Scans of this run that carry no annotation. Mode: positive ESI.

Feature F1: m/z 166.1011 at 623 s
166.0974/100%;124.0867/59%;125.0872/9%;83.0621/6%;148.0835/4%;107.0579/2%;82.0647/2%;125.0536/2%;123.0919/2%;150.0315/1%;84.0452/1%;126.0741/1%;99.0520/1%;149.1077/1%

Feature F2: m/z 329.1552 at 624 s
329.1578/100%;90.9760/31%;158.9580/10%;283.1463/9%;181.1027/9%;255.1132/8%;208.9868/8%;165.1112/7%;327.2560/7%;83.0593/6%;311.1708/6%;162.0123/6%;83.0074/5%;248.0558/5%;288.9913/5%;195.9704/5%;268.0794/5%;190.0980/4%

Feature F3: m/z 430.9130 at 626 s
226.9528/100%;429.2889/42%;90.9764/36%;158.9626/29%;428.3026/17%;429.3333/15%;429.2232/11%;303.1885/8%;123.0786/7%;226.9088/7%;331.1787/7%;285.0708/6%;294.9301/6%;173.9865/6%;237.9779/6%;181.0847/5%;362.0064/5%;389.2335/5%

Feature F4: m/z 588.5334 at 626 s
588.5421/100%;300.9488/12%;293.2067/10%;195.9723/10%;137.1002/9%;260.9594/9%;337.1119/8%;399.2553/8%;139.0364/8%;355.1754/8%;543.3517/8%;190.9936/8%;235.9664/7%;345.9713/7%;545.3378/7%;402.9802/7%;87.0447/7%;426.0477/7%

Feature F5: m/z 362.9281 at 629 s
226.9517/100%;90.9763/39%;158.9632/39%;361.1421/12%;91.9813/11%;227.9574/9%;160.9804/9%;300.1710/8%;113.0576/8%;235.1526/7%;361.2760/7%;191.0268/6%;205.1219/6%;228.9482/6%;106.0370/6%;125.0172/5%;323.1845/5%;223.0895/5%

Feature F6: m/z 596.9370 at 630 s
504.9326/100%;195.9748/45%;235.9641/40%;331.9552/31%;386.9654/27%;368.9477/25%;226.9518/19%;505.9152/18%;158.9648/17%;436.9329/15%;262.2663/14%;445.1898/13%;595.3406/13%;213.9822/13%;399.9350/12%;581.4951/10%;311.2932/10%;255.0078/10%

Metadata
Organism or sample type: Homo sapiens
Instrument: impact
Preparation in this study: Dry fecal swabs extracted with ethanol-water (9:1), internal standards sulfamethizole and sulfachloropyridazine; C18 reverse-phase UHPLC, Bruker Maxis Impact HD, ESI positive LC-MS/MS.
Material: feces
Method: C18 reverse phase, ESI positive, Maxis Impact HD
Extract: ethanol-water (9:1)
Clinical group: healthy
Time: day 6
Dataset: Malawi Legume Study
Repository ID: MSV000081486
